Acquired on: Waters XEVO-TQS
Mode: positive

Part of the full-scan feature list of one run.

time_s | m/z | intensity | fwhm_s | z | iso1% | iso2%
199 | 309.981 | 9.9e6 | 66 | - | - | -
199 | 142.314 | 9.3e6 | 51 | - | - | -
203 | 199.037 | 5.4e7 | 146 | - | - | -
203 | 199.165 | 4.9e7 | 146 | - | - | -
203 | 198.781 | 4.6e7 | 146 | - | - | -
203 | 199.229 | 4.5e7 | 142 | - | - | -
203 | 139.497 | 4.2e7 | 98 | - | - | -
203 | 200.765 | 2.4e7 | 136 | - | - | -
203 | 325.985 | 1.2e7 | 127 | - | - | -
203 | 281.045 | 1.2e7 | 98 | - | - | -
203 | 81.683 | 1.1e7 | 73 | - | - | -
203 | 310.109 | 9.7e6 | 85 | - | - | -
203 | 332.963 | 8.6e6 | 70 | - | - | -
206 | 139.753 | 1.1e8 | 133 | - | - | -
206 | 157.743 | 6.2e7 | 133 | - | - | -
206 | 157.615 | 4.9e7 | 146 | - | - | -
206 | 198.845 | 4.7e7 | 142 | - | - | -
206 | 199.293 | 3.5e7 | 146 | - | - | -
206 | 199.357 | 2.4e7 | 142 | - | - | -
206 | 332.451 | 2.3e7 | 89 | - | - | -
206 | 142.058 | 1.8e7 | 136 | - | - | -
206 | 201.278 | 1.6e7 | 136 | - | - | -
206 | 321.440 | 1.5e7 | 114 | - | - | -
206 | 142.186 | 1.4e7 | 142 | - | - | -
206 | 136.808 | 1.0e7 | 54 | - | - | -
206 | 199.869 | 1.0e7 | 114 | - | - | -
206 | 309.917 | 1.0e7 | 60 | - | - | -
206 | 312.222 | 1.0e7 | 79 | - | - | -
206 | 198.461 | 9.6e6 | 73 | - | - | -
209 | 139.817 | 1.2e8 | 133 | - | - | -
209 | 140.137 | 1.0e8 | 139 | - | - | -
209 | 139.625 | 8.5e7 | 133 | - | - | -
209 | 140.265 | 8.0e7 | 133 | - | - | -
209 | 139.561 | 7.5e7 | 114 | - | - | -
209 | 198.973 | 5.2e7 | 146 | - | - | -
209 | 198.909 | 5.0e7 | 146 | - | - | -
209 | 140.393 | 2.3e7 | 108 | - | - | -
209 | 141.994 | 2.0e7 | 136 | - | - | -
209 | 141.866 | 1.9e7 | 130 | - | - | -
209 | 142.122 | 1.8e7 | 133 | - | - | -
